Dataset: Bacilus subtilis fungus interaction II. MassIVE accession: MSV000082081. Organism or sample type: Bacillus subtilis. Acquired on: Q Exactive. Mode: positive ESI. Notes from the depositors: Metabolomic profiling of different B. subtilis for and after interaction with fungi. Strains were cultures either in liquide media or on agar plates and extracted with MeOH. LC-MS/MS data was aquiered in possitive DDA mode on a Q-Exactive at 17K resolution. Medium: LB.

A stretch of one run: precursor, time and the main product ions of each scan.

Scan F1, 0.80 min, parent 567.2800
MZ|Height
95.9914|15
136.8934|17
145.9471|19
235.1084|28
260.0577|19
260.9545|16
281.1218|28
292.1249|16
327.1280|21
353.1448|20
371.1549|23
380.1532|123
424.1796|196
468.2075|248
475.2426|20
479.2263|24
523.2524|141
567.2756|1000

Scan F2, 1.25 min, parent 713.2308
MZ|Height
162.9429|61
192.9142|65
227.1031|103
245.1776|81
265.8572|60
328.1165|89
390.8395|76
408.1075|145
425.1378|81
485.4801|64
508.1710|80
536.1694|219
554.1775|381
584.1825|68
595.3300|64
665.2081|248
695.2220|723
713.2335|1000

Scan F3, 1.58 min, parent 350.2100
MZ|Height
138.0526|362
140.0682|29
154.0839|28
164.0685|28
253.1522|479
350.2054|1000

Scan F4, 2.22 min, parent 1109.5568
MZ|Height
86.0965|82
183.1491|60
195.1127|48
211.1445|60
217.1185|407
229.1547|142
296.1595|94
314.1706|1000
391.2332|50
419.2292|58
427.2554|119
617.3298|94
635.3422|55

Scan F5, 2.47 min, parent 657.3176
MZ|Height
86.0966|34
215.1397|27
230.0769|17
231.0975|10
274.1545|34
316.1631|22
336.1540|19
362.1678|29
441.2096|17
459.2206|81
510.2676|17
556.2748|227
595.3226|134
613.2949|32
639.3126|35
657.3168|1000

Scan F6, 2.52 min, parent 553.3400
MZ|Height
86.0966|76
126.0551|44
200.1395|149
228.1344|46
229.1549|580
326.2074|1000

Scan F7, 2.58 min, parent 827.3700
MZ|Height
86.0968|28
166.8053|27
211.1462|27
557.1788|30
641.2761|100
728.3058|223
827.3740|1000

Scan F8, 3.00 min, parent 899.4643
MZ|Height
347.2091|58
404.1565|226
446.2753|53
503.2236|116
855.4380|1000
899.4620|685

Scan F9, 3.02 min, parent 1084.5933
MZ|Height
125.8777|48
169.1338|313
197.1286|403
230.1136|120
263.1389|659
275.8534|54
296.1964|330
360.1919|1000
557.6522|50
619.3167|70
646.5918|59
707.3998|75

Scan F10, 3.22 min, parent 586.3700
MZ|Height
86.0966|298
183.1494|334
211.1443|412
229.1551|68
263.1390|1000
324.2295|84
360.1910|152
586.3627|178

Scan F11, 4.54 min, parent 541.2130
MZ|Height
169.0181|101
174.9918|491
187.0281|531
193.0022|430
205.0387|235
207.0699|233
210.2269|58
225.0806|954
243.0915|86
247.0652|410
265.0750|107
277.0756|73
301.1115|320
319.1213|732
337.1328|92
345.1376|1000
363.1491|117
366.0216|68
379.1583|265
397.1675|315
423.1853|271
497.1844|405

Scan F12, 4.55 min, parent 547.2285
MZ|Height
88.9974|417
90.9264|42
162.9981|1000
290.2917|47
351.1541|413
391.3350|53
407.2197|386
447.2097|69
455.2794|50
513.1749|61
547.2281|279

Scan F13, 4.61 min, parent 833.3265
MZ|Height
98.9756|47
158.9967|169
170.9970|147
177.0076|109
185.0126|58
189.0068|41
219.0185|453
237.0286|442
261.0286|551
275.0448|49
279.0388|1000
293.0535|234
302.0541|52
311.0640|44
321.0498|332
415.0290|47
437.0983|181
455.1093|402
503.2483|42
833.3278|762

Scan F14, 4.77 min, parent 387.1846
MZ|Height
105.0701|1000
175.0159|108
331.1312|220

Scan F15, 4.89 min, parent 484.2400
MZ|Height
115.0866|55
124.9377|370
142.9485|38
147.0868|27
167.9799|498
185.9915|180
306.8225|27
314.2932|33
423.1898|243
441.2005|125
484.2411|1000

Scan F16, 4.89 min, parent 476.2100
MZ|Height
154.9416|107
172.9525|319
190.1337|56
190.9624|99
210.9674|93
228.9782|91
246.9870|58
294.1200|59
295.8121|58
306.0784|59
331.9716|62
379.1549|104
408.0120|63
435.1843|1000
453.1891|77

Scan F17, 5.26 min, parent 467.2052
MZ|Height
83.0494|52
97.0050|98
119.0710|18
159.0208|63
165.0312|17
197.0575|73
198.9650|352
215.0660|21
215.0835|73
242.9549|152
311.0894|200
355.0806|400
371.1992|26
389.2075|24
467.2053|1000

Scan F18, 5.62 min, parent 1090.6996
MZ|Height
80.9652|14
145.1871|14
171.8442|17
278.1853|16
281.1851|90
320.2321|101
365.2523|35
391.2684|300
463.2501|134
590.4240|24
689.4891|30
721.4461|289
760.5235|96
832.5048|182
1090.7003|1000

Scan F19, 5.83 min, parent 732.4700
MZ|Height
93.9267|56
95.0688|49
195.0031|411
242.1542|115
260.1642|120
288.1582|76
306.1694|142
390.7352|56
672.4441|89
732.4671|1000

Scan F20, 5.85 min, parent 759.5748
MZ|Height
117.9062|15
423.2009|22
425.7218|13
535.3271|110
645.9769|15
647.4509|193
759.5768|1000

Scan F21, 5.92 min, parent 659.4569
MZ|Height
139.1236|55
223.1447|162
269.1498|220
331.1978|22
333.1436|46
353.2067|104
357.2484|20
381.2726|93
443.3282|45
465.3346|107
487.3162|23
577.4587|98
599.4401|490
659.4581|1000

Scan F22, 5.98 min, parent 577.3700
MZ|Height
87.0541|47
122.1169|51
139.1235|74
205.1374|52
223.1445|1000
269.1496|512
298.3100|60
299.3137|62
335.1970|62
353.2083|215
381.2745|353
393.2362|54
465.3347|336
501.2462|59
516.4598|65
526.7029|61
554.0295|76
577.3713|854

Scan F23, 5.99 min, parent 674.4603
MZ|Height
86.0538|23
91.9251|50
101.0434|27
251.8720|35
276.3151|30
277.0919|31
294.1335|312
312.1433|151
335.2204|228
361.2370|40
369.1901|30
391.2805|48
405.3075|28
421.2567|272
457.1851|38
477.3234|35
530.1861|34
562.3333|39
664.5635|30
674.4597|1000

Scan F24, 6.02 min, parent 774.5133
MZ|Height
242.1539|108
243.1392|42
260.1651|67
261.1500|38
270.1486|105
288.1591|126
306.1690|82
316.1530|56
334.1642|95
352.1761|68
370.9449|12
430.2219|40
486.2814|30
490.2438|12
542.3429|81
602.3702|46
654.4716|50
658.4286|11
662.3913|17
714.4934|162
758.4044|10
774.5141|1000

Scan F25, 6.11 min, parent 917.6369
MZ|Height
199.0757|49
215.1072|79
231.1029|50
241.0844|70
259.0966|232
261.1112|148
269.0831|75
287.0916|298
305.1022|256
308.0798|49
315.0855|95
333.0970|201
351.1074|207
383.3032|49
447.1674|53
533.6874|57
707.0946|50
722.4790|52
745.4931|82
857.6114|262
904.2271|54
917.6358|1000

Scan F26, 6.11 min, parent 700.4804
MZ|Height
95.0854|26
120.9663|119
164.0083|128
173.0594|15
183.0661|14
201.1285|18
228.1386|66
229.1232|47
246.1492|72
256.1334|151
274.1435|84
292.1545|28
302.1378|94
320.1495|225
416.2046|69
528.3333|114
537.4888|67
559.4717|25
588.3510|16
640.4543|104
657.4436|27
700.4769|1000

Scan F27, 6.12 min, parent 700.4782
MZ|Height
120.9664|57
164.0085|92
201.1276|27
228.1384|58
229.1224|12
246.1499|51
256.1331|113
274.1442|62
284.1294|11
292.1538|39
302.1379|71
317.1724|14
320.1491|197
416.2054|45
445.2571|13
528.3301|105
537.4906|33
559.4725|33
588.3525|36
640.4558|97
657.4470|10
700.4769|1000

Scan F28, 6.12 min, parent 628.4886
MZ|Height
161.0591|60
179.0705|119
207.0657|199
225.0762|1000
266.1579|59
276.1585|90
281.1389|122
304.1543|108
322.1652|625
434.2892|78
565.9868|77
568.4056|70

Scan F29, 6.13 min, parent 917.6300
MZ|Height
213.0916|18
215.1074|21
241.0863|58
243.1022|68
245.0800|13
259.0958|124
261.1111|46
269.0802|64
277.1074|19
287.0898|127
289.1087|23
305.1015|97
315.0864|30
333.0970|81
351.1075|122
445.2592|21
447.1638|18
633.3596|31
745.4863|80
805.5109|16
857.6111|111
917.6330|1000

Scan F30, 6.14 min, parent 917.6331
MZ|Height
213.0914|49
215.1070|23
231.1020|22
241.0863|56
243.1020|67
245.0819|21
259.0961|103
261.1122|71
269.0799|78
287.0909|134
289.1071|19
305.1019|174
315.0862|65
323.1138|19
333.0976|122
351.1076|122
445.2562|41
633.3606|44
745.4838|98
805.5027|20
857.6116|129
917.6329|1000

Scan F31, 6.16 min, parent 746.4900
MZ|Height
95.0857|52
177.0332|77
184.2062|64
195.0032|1000
196.0065|60
196.2056|45
242.1927|59
265.2290|49
299.2150|65
327.2100|76
420.2901|41
446.2101|43
458.2500|53
486.2466|192
552.5073|75
599.1268|40
603.8427|48

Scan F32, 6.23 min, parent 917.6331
MZ|Height
199.0779|26
213.0919|73
215.1063|46
231.1013|26
241.0863|143
243.1017|77
259.0959|194
261.1130|105
263.0916|39
269.0817|108
277.1076|37
287.0914|256
305.1012|162
315.0866|104
333.0984|204
351.1074|199
576.8853|24
633.3646|46
745.4865|112
805.5101|28
857.6127|148
917.6334|1000

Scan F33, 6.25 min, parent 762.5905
MZ|Height
147.1179|65
153.0833|57
216.1385|67
222.1256|71
234.1485|235
235.8242|70
260.1270|80
280.1550|136
336.2169|85
406.8235|80
441.5133|81
492.3333|91
494.3481|135
604.4538|88
650.4653|117
762.5888|1000

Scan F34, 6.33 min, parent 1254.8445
MZ|Height
163.0394|258
203.1070|146
219.1021|510
219.1745|190
259.1693|1000
323.1601|449
324.1621|140
1245.1898|45

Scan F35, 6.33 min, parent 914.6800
MZ|Height
293.1718|1000
311.1122|126
391.2827|230
842.3804|40

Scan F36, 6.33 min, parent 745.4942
MZ|Height
195.0030|1000
551.5023|123
745.5046|123

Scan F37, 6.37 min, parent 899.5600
MZ|Height
85.0287|103
94.8711|46
131.8834|45
198.0516|54
289.3045|54
394.0999|55
405.1340|72
487.7481|61
622.9464|59
645.3455|468
657.3467|102
774.8050|57
890.3481|59
899.5590|1000

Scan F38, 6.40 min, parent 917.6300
MZ|Height
78.9632|23
197.0977|30
199.0735|35
241.0862|122
245.0813|150
259.0967|132
261.1109|42
269.0815|106
277.1078|47
287.0904|124
305.1018|200
309.0970|30
323.1134|31
327.6974|34
333.0971|134
351.1081|189
371.0982|27
405.2031|33
732.9955|35
857.6072|152
917.6318|1000

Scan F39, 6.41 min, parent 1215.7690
MZ|Height
119.9955|43
143.1281|46
202.2471|45
219.1748|867
259.1678|71
269.3029|50
301.1779|80
369.2040|251
421.9088|65
427.2500|79
1215.7688|1000

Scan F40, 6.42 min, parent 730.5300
MZ|Height
184.0735|26
195.0025|47
294.1327|255
305.1703|27
312.1430|41
313.3743|24
417.2961|49
427.9193|22
477.3174|130
506.2738|23
618.3965|44
730.5236|1000

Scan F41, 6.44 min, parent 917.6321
MZ|Height
213.0925|56
215.1077|45
217.0856|40
241.0859|92
245.0812|232
259.0970|258
269.0813|158
277.1077|61
287.0913|267
305.1017|298
333.0953|254
351.1083|174
857.6098|91
917.6340|1000

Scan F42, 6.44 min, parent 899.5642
MZ|Height
85.0284|76
91.9310|52
97.9221|36
184.0940|37
405.1458|55
645.3475|266
657.3453|158
774.4322|44
807.3179|50
856.0667|43
899.5687|1000

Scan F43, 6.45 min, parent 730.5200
MZ|Height
91.9254|41
91.9304|38
190.1767|36
195.0031|39
230.1181|36
279.1557|45
294.1335|201
312.1442|57
379.6814|33
391.2824|739
477.3191|251
626.3463|45
697.6823|32
730.5229|1000

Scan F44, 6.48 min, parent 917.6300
MZ|Height
117.9598|37
120.8602|34
217.0866|39
241.0872|58
243.1015|40
245.0818|321
259.0962|166
269.0797|39
287.0909|134
305.1011|195
333.0998|43
351.1092|79
369.9374|43
428.3702|40
439.8187|38
626.9888|38
648.1621|40
917.6344|1000

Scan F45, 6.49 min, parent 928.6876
MZ|Height
91.9259|106
91.9305|62
204.0072|51
316.1552|95
531.3186|60
559.0057|57
756.5481|105
928.6880|1000

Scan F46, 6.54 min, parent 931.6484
MZ|Height
91.9285|86
109.1471|45
140.9926|45
195.8269|46
213.0916|107
259.0965|301
279.7317|49
287.0909|48
305.1018|271
323.1125|244
363.2364|58
555.0552|57
581.3537|64
931.6461|1000

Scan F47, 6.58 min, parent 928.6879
MZ|Height
91.9274|59
199.1667|39
249.7859|36
270.1497|74
274.1431|64
290.1725|42
296.1201|38
305.1747|44
316.1545|57
362.1592|60
378.4341|33
532.2871|52
552.4643|35
644.4152|68
756.5358|140
790.9850|42
827.2373|38
868.6572|174
902.6873|46
928.6868|1000

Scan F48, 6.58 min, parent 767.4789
MZ|Height
198.9742|1000
308.1490|205
767.4811|595

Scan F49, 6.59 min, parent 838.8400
MZ|Height
90.9766|358
91.9264|40
158.9641|492
226.9517|1000
294.9397|42
362.9286|302
424.2062|42
430.9153|250

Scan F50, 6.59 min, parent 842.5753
MZ|Height
91.9258|28
128.0735|18
189.2344|20
216.7869|21
226.1594|23
237.1298|21
254.1546|124
272.1646|90
273.1504|31
282.1499|117
300.1591|170
318.1705|95
328.1539|41
346.1649|166
498.2838|34
548.9219|20
610.4149|40
782.5571|108
842.5757|1000

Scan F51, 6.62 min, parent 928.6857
MZ|Height
91.9282|30
112.8718|17
178.1510|18
204.2392|17
242.1543|41
244.1703|24
270.1492|96
272.1646|34
288.1599|42
298.1446|28
301.9714|18
316.1559|77
362.1621|67
380.1718|35
516.4547|20
518.8629|24
532.2915|68
644.4134|64
756.5396|105
816.5602|37
868.6642|166
928.6866|1000

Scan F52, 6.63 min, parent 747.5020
MZ|Height
161.0960|42
177.0916|46
189.0907|42
195.0034|52
205.0863|291
223.0967|48
233.0806|114
251.0916|1000
269.1019|138
381.2276|44
687.4755|43
747.5013|863

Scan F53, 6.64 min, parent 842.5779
MZ|Height
91.9271|69
254.1539|146
255.1385|41
272.1645|41
282.1496|69
300.1595|201
323.1859|33
328.1573|34
346.1661|205
364.1767|35
403.2101|32
670.4316|47
717.4384|42
732.2833|43
782.5524|72
842.5757|1000

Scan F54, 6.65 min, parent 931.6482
MZ|Height
91.9276|32
173.0601|28
185.0972|36
201.0916|30
203.1070|29
213.0914|171
231.1020|143
241.0862|117
249.1129|30
259.0965|486
261.1138|33
269.0826|26
277.1071|159
287.0916|190
295.1156|29
305.1017|422
323.1130|252
501.3210|76
699.4816|31
759.4992|65
871.6199|139
931.6508|1000

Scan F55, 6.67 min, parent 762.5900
MZ|Height
91.9274|102
128.0335|58
138.0909|49
180.9784|53
184.0973|48
216.1411|60
262.1429|71
278.1406|50
288.1227|57
306.1335|60
316.1961|47
376.2563|52
471.9432|62
538.3394|97
650.4614|225
743.4129|65
762.5935|1000

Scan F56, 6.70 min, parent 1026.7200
MZ|Height
80.9176|54
91.9289|214
139.0190|61
280.1671|117
308.1624|213
326.1751|315
336.1595|155
344.1826|74
354.1717|116
372.1826|261
400.1774|74
610.6862|69
624.0399|70
728.4897|94
752.3407|76
854.5817|93
875.4119|82
966.6850|91
1026.7253|1000

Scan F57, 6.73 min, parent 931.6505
MZ|Height
91.9271|40
213.0916|151
215.1075|69
231.1016|115
241.0865|152
243.1019|64
249.1129|23
259.0964|303
261.1133|62
269.0800|19
277.1070|182
287.0908|229
295.1184|26
305.1013|250
323.1121|386
501.3191|23
587.3535|43
699.4856|25
759.5043|47
811.6071|17
871.6325|101
931.6499|1000

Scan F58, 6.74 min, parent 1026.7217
MZ|Height
195.2410|60
308.1636|261
326.1761|229
354.1706|141
372.1826|79
400.1767|113
418.1864|133
442.1172|70
591.8195|65
781.5496|76
854.5696|91
966.6766|65
969.0959|65
1020.8815|65
1026.7211|1000

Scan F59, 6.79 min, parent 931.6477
MZ|Height
91.9280|99
185.0966|90
199.0753|45
201.0917|41
203.1070|40
213.0912|296
215.1069|74
231.1013|224
241.0861|253
243.1023|93
259.0963|494
261.1123|134
269.0804|43
277.1067|329
287.0911|357
295.1190|79
305.1017|285
323.1120|466
587.3588|86
819.5280|38
871.6292|150
931.6509|1000

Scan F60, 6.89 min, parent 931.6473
MZ|Height
213.0905|62
231.1017|89
241.0859|54
259.0965|243
277.1068|182
287.0924|54
305.1012|187
323.1126|363
474.6790|43
547.5855|40
630.4503|47
871.6292|63
931.6482|1000

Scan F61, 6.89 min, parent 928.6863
MZ|Height
91.9291|54
92.9926|26
192.1344|32
202.8123|37
242.1549|31
288.1601|63
316.1551|62
362.1592|44
438.7945|33
466.6571|29
468.2636|31
742.6017|30
756.5373|104
868.6622|120
928.6892|1000

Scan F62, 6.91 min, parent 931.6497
MZ|Height
79.1118|47
91.9296|48
231.1027|58
259.0963|245
265.7314|57
277.1065|206
287.0904|82
305.1026|196
323.1129|439
592.4201|51
871.6392|82
931.6512|1000

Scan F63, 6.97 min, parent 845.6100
MZ|Height
87.1093|16
91.9277|35
189.0915|34
205.0862|34
235.0962|147
251.0933|25
279.0861|69
297.0957|41
449.2154|23
561.3381|75
673.4645|110
733.4916|142
775.7453|20
785.5925|68
810.6606|22
845.6121|1000
